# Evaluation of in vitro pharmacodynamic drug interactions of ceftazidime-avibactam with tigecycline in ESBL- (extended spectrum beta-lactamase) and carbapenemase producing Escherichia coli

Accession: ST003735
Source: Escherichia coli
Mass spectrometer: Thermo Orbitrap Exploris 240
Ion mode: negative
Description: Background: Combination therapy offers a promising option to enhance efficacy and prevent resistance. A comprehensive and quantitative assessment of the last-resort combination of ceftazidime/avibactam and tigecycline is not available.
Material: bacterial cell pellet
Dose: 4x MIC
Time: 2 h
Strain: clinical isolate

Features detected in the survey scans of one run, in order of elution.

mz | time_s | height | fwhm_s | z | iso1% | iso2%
252.9416 | 451 | 4.9e5 | 16 | - | - | -
220.9710 | 451 | 2.7e5 | 16 | - | - | -
224.0605 | 451 | 2.4e5 | 7 | - | - | -
315.9565 | 451 | 2.3e5 | 7 | - | - | -
254.9386 | 451 | 2.1e5 | 15 | - | - | -
284.0038 | 451 | 1.5e5 | 11 | - | - | -
268.9014 | 451 | 1.3e5 | 14 | - | - | -
380.9057 | 451 | 1.2e5 | 13 | - | - | -
318.9518 | 451 | 1.1e5 | 7 | - | - | -
203.1038 | 451 | 1.0e5 | 6 | - | - | -
96.9697 | 451 | 8.8e4 | 16 | - | - | -
175.0013 | 451 | 8.6e4 | 9 | - | - | -
130.9574 | 451 | 8.0e4 | 15 | - | - | -
314.9578 | 451 | 8.9e5 | 7 | - | - | -
185.0835 | 451 | 4.4e5 | 7 | - | - | -
244.0453 | 451 | 2.4e5 | 6 | - | - | -
321.9507 | 451 | 1.9e5 | 6 | - | - | -
241.0305 | 451 | 1.8e5 | 13 | - | - | -
96.9222 | 451 | 1.7e5 | 16 | - | - | -
319.9540 | 451 | 1.4e5 | 4 | - | - | -
331.1497 | 451 | 8.7e4 | 12 | - | - | -
180.0667 | 452 | 8.8e5 | 7 | 1 | 10 | -
133.0521 | 452 | 8.0e5 | 2 | - | - | -
169.0603 | 452 | 1.4e5 | 7 | - | - | -
323.9483 | 452 | 1.1e5 | 5 | - | - | -
300.0407 | 452 | 1.1e5 | 6 | - | - | -
306.0766 | 452 | 1.1e5 | 12 | - | - | -
368.0381 | 452 | 9.4e4 | 5 | - | - | -
246.0424 | 452 | 9.0e4 | 7 | - | - | -
222.0635 | 453 | 7.3e5 | 7 | - | - | -
260.0193 | 453 | 3.3e5 | 7 | - | - | -
431.1270 | 453 | 1.4e5 | 7 | - | - | -
231.0718 | 453 | 1.4e5 | 8 | - | - | -
317.9527 | 453 | 1.2e5 | 6 | - | - | -
185.0569 | 453 | 3.2e5 | 6 | 1 | 9 | -
313.9600 | 453 | 2.7e5 | 9 | - | - | -
72.9432 | 453 | 1.2e5 | 10 | - | - | -
186.0927 | 453 | 8.2e4 | 4 | - | - | -
229.0830 | 454 | 2.1e6 | 6 | 1 | 8 | -
89.0244 | 454 | 9.3e5 | 15 | - | - | -
133.0522 | 454 | 6.4e5 | 3 | - | - | -
313.9084 | 454 | 1.9e5 | 18 | - | - | -
70.9461 | 454 | 1.3e5 | 13 | - | - | -
199.9540 | 454 | 1.3e5 | 16 | - | - | -
253.9417 | 454 | 9.9e4 | 13 | - | - | -
292.9459 | 454 | 8.3e4 | 13 | - | - | -
94.9251 | 454 | 9.3e5 | 8 | - | - | -
199.0457 | 454 | 1.9e5 | 12 | - | - | -
259.9206 | 454 | 1.3e5 | 15 | - | - | -
154.0607 | 454 | 8.3e4 | 11 | - | - | -
60.0173 | 456 | 1.8e6 | 3 | - | - | -
117.0194 | 456 | 1.2e6 | 9 | - | - | -
61.0182 | 456 | 1.2e6 | 4 | - | - | -
232.9247 | 456 | 5.8e5 | 14 | - | - | -
286.9119 | 456 | 5.4e5 | 19 | - | - | -
154.9475 | 456 | 2.2e5 | 14 | - | - | -
336.8985 | 456 | 2.2e5 | 18 | 1 | 28 | -
250.9452 | 456 | 1.2e5 | 16 | - | - | -
310.9022 | 456 | 8.2e4 | 6 | - | - | -
315.9050 | 456 | 7.9e4 | 17 | - | - | -
260.9179 | 456 | 7.7e4 | 14 | - | - | -
217.0485 | 456 | 3.5e5 | 10 | - | - | -
331.9190 | 456 | 2.6e5 | 16 | - | - | -
170.8292 | 456 | 1.3e5 | 8 | - | - | -
219.0455 | 456 | 1.1e5 | 10 | - | - | -
157.9084 | 457 | 2.2e6 | 3 | - | - | -
89.0245 | 457 | 1.0e6 | 4 | - | - | -
288.9089 | 457 | 2.2e5 | 20 | - | - | -
210.9317 | 458 | 1.1e6 | 22 | - | - | -
166.8354 | 458 | 8.0e5 | 21 | - | - | -
224.0404 | 458 | 3.9e5 | 4 | - | - | -
209.9342 | 458 | 2.6e5 | 23 | 1 | 18 | 28
223.0440 | 458 | 1.0e5 | 3 | - | - | -
302.0176 | 458 | 9.0e4 | 4 | - | - | -
287.9115 | 458 | 8.6e4 | 22 | - | - | -
212.9285 | 458 | 7.9e4 | 21 | - | - | -
171.8343 | 458 | 7.7e5 | 3 | - | - | -
173.8313 | 458 | 7.3e5 | 10 | - | - | -
164.8397 | 459 | 2.2e6 | 17 | - | - | -
185.9277 | 459 | 1.6e5 | 3 | - | - | -
134.8948 | 459 | 1.3e6 | 11 | - | - | -
166.8354 | 459 | 8.3e5 | 13 | - | - | -
167.8368 | 459 | 1.9e5 | 11 | - | - | -
249.1264 | 459 | 1.7e5 | 4 | - | - | -
132.8680 | 460 | 1.2e6 | 7 | - | - | -
173.8313 | 460 | 9.8e5 | 3 | 1 | 2 | -
202.0263 | 460 | 1.4e5 | 12 | - | - | -
125.9004 | 460 | 7.8e4 | 6 | - | - | -
255.8221 | 461 | 2.1e6 | 6 | - | - | -
257.8192 | 461 | 2.1e6 | 6 | - | - | -
61.0181 | 461 | 1.8e6 | 6 | - | - | -
259.8162 | 461 | 6.8e5 | 6 | - | - | -
158.8469 | 461 | 4.5e5 | 15 | - | - | -
180.0878 | 461 | 4.2e5 | 5 | - | - | -
219.8455 | 461 | 4.0e5 | 4 | - | - | -
221.8425 | 461 | 2.2e5 | 5 | - | - | -
123.9022 | 461 | 1.6e5 | 9 | - | - | -
263.8894 | 461 | 1.5e5 | 6 | - | - | -
299.8662 | 461 | 1.3e5 | 5 | - | - | -
217.0198 | 461 | 1.3e5 | 12 | - | - | -
174.8324 | 461 | 1.2e5 | 7 | - | - | -
256.8220 | 461 | 1.2e5 | 6 | - | - | -
159.9056 | 461 | 1.1e6 | 10 | - | - | -
203.0232 | 461 | 2.3e5 | 11 | - | - | -
261.8924 | 461 | 1.8e5 | 6 | - | - | -
235.9737 | 461 | 1.7e5 | 10 | - | - | -
193.8157 | 461 | 1.6e5 | 11 | - | - | -
258.8190 | 461 | 1.3e5 | 6 | - | - | -
253.8269 | 461 | 1.2e5 | 6 | - | - | -
189.8615 | 461 | 1.1e5 | 8 | - | - | -
261.8132 | 461 | 9.8e4 | 5 | - | - | -
105.9895 | 461 | 8.6e4 | 8 | - | - | -
141.0170 | 462 | 1.0e6 | 10 | 1 | 6 | -
186.9248 | 462 | 3.6e5 | 7 | - | - | -
206.9745 | 462 | 1.4e5 | 6 | - | - | -
297.8690 | 462 | 1.1e5 | 5 | - | - | -
202.0290 | 462 | 9.9e4 | 13 | - | - | -
61.0181 | 463 | 1.8e6 | 4 | - | - | -
217.0031 | 463 | 3.7e5 | 13 | 1 | 10 | -
156.9910 | 463 | 2.6e5 | 10 | - | - | -
161.9029 | 463 | 1.2e5 | 10 | - | - | -
179.9557 | 463 | 2.1e5 | 10 | 1 | 21 | 46
184.9343 | 463 | 1.1e5 | 7 | - | - | -
160.9061 | 463 | 1.0e5 | 9 | - | - | -
128.8923 | 464 | 2.1e6 | 7 | - | - | -
234.9759 | 464 | 1.2e5 | 12 | - | - | -
240.9696 | 464 | 1.1e5 | 11 | - | - | -
224.0404 | 465 | 1.4e5 | 6 | - | - | -
174.8396 | 465 | 1.3e5 | 9 | - | - | -
276.9778 | 466 | 2.6e5 | 6 | - | - | -
172.8424 | 466 | 1.8e5 | 9 | - | - | -
278.9749 | 466 | 1.2e5 | 6 | - | - | -
60.0172 | 466 | 2.3e6 | 4 | - | - | -
300.9679 | 466 | 1.3e5 | 6 | - | - | -
313.9083 | 466 | 1.2e5 | 6 | - | - | -
132.8864 | 467 | 9.7e5 | 6 | - | - | -
132.8679 | 467 | 8.5e5 | 6 | - | - | -
173.8313 | 467 | 3.9e5 | 3 | - | - | -
275.9352 | 468 | 9.1e4 | 13 | - | - | -
117.0194 | 469 | 2.3e6 | 3 | - | - | -
128.0354 | 469 | 1.8e6 | 8 | - | - | -
60.0173 | 470 | 1.1e6 | 3 | - | - | -
83.0251 | 470 | 6.8e5 | 23 | - | - | -
140.9760 | 470 | 7.8e4 | 14 | - | - | -
142.9730 | 470 | 7.7e4 | 11 | - | - | -
70.9461 | 471 | 1.4e5 | 11 | - | - | -
72.9432 | 471 | 1.2e5 | 9 | - | - | -
129.0388 | 471 | 9.5e4 | 11 | - | - | -
73.0295 | 471 | 6.5e5 | 3 | - | - | -
133.0522 | 471 | 2.7e5 | 9 | - | - | -
173.0820 | 472 | 2.9e5 | 11 | 1 | 10 | -
159.0664 | 472 | 1.8e5 | 9 | 1 | 10 | -
197.9580 | 472 | 1.7e5 | 14 | - | - | -
102.0198 | 472 | 1.0e5 | 10 | - | - | -
135.0760 | 472 | 1.0e5 | 19 | - | - | -
128.8922 | 473 | 1.5e6 | 3 | - | - | -
116.0354 | 473 | 3.2e5 | 12 | 1 | 9 | 9
145.0507 | 473 | 3.1e5 | 9 | 1 | 7 | -
88.0041 | 473 | 1.9e5 | 14 | - | - | -
99.0088 | 473 | 1.2e5 | 8 | - | - | -
112.9994 | 473 | 1.1e5 | 13 | - | - | -
73.0295 | 473 | 6.2e5 | 11 | - | - | -
112.9857 | 473 | 5.0e5 | 15 | - | - | -
131.0351 | 473 | 3.4e5 | 9 | 1 | 7 | -
187.0977 | 473 | 3.0e5 | 10 | 1 | 11 | -
98.0248 | 473 | 1.5e5 | 15 | - | - | -
201.1133 | 473 | 9.2e4 | 10 | - | - | -
215.1289 | 473 | 7.9e4 | 12 | - | - | -
132.8679 | 474 | 6.5e5 | 3 | - | - | -
105.0194 | 474 | 1.1e5 | 10 | - | - | -
121.0328 | 474 | 9.3e4 | 7 | - | - | -
83.0251 | 475 | 9.9e5 | 14 | - | - | -
198.9544 | 475 | 7.0e5 | 14 | - | - | -
276.9316 | 475 | 3.2e5 | 14 | - | - | -
252.9416 | 475 | 2.4e5 | 15 | - | - | -
162.9825 | 475 | 1.1e5 | 14 | - | - | -
142.0511 | 475 | 9.4e4 | 9 | - | - | -
157.9084 | 476 | 1.9e6 | 4 | - | - | -
172.9580 | 476 | 2.8e5 | 16 | - | - | -
254.9386 | 476 | 8.9e4 | 14 | - | - | -
330.9190 | 476 | 7.3e5 | 6 | 1 | 26 | 38
75.0088 | 476 | 6.2e5 | 13 | - | - | -
258.9210 | 476 | 4.0e5 | 14 | - | - | -
171.8342 | 476 | 2.4e5 | 2 | - | - | -
133.0521 | 476 | 2.0e5 | 3 | - | - | -
329.9227 | 476 | 1.6e5 | 14 | - | - | -
257.9248 | 476 | 1.1e5 | 13 | - | - | -
144.8698 | 476 | 8.9e4 | 20 | - | - | -
154.9475 | 476 | 8.9e4 | 13 | - | - | -
132.8864 | 477 | 9.0e5 | 8 | - | - | -
312.9084 | 477 | 4.3e5 | 7 | - | - | -
314.9055 | 477 | 2.0e5 | 6 | 1 | 21 | -
96.9697 | 477 | 8.6e4 | 16 | - | - | -
147.0679 | 477 | 8.0e4 | 14 | - | - | -
208.9347 | 478 | 1.4e6 | 5 | - | - | -
210.9317 | 478 | 6.2e5 | 5 | - | - | -
286.9120 | 478 | 3.6e5 | 6 | - | - | -
250.9816 | 478 | 2.5e5 | 6 | - | - | -
87.0088 | 478 | 2.3e5 | 46 | - | - | -
311.9121 | 478 | 1.5e5 | 5 | - | - | -
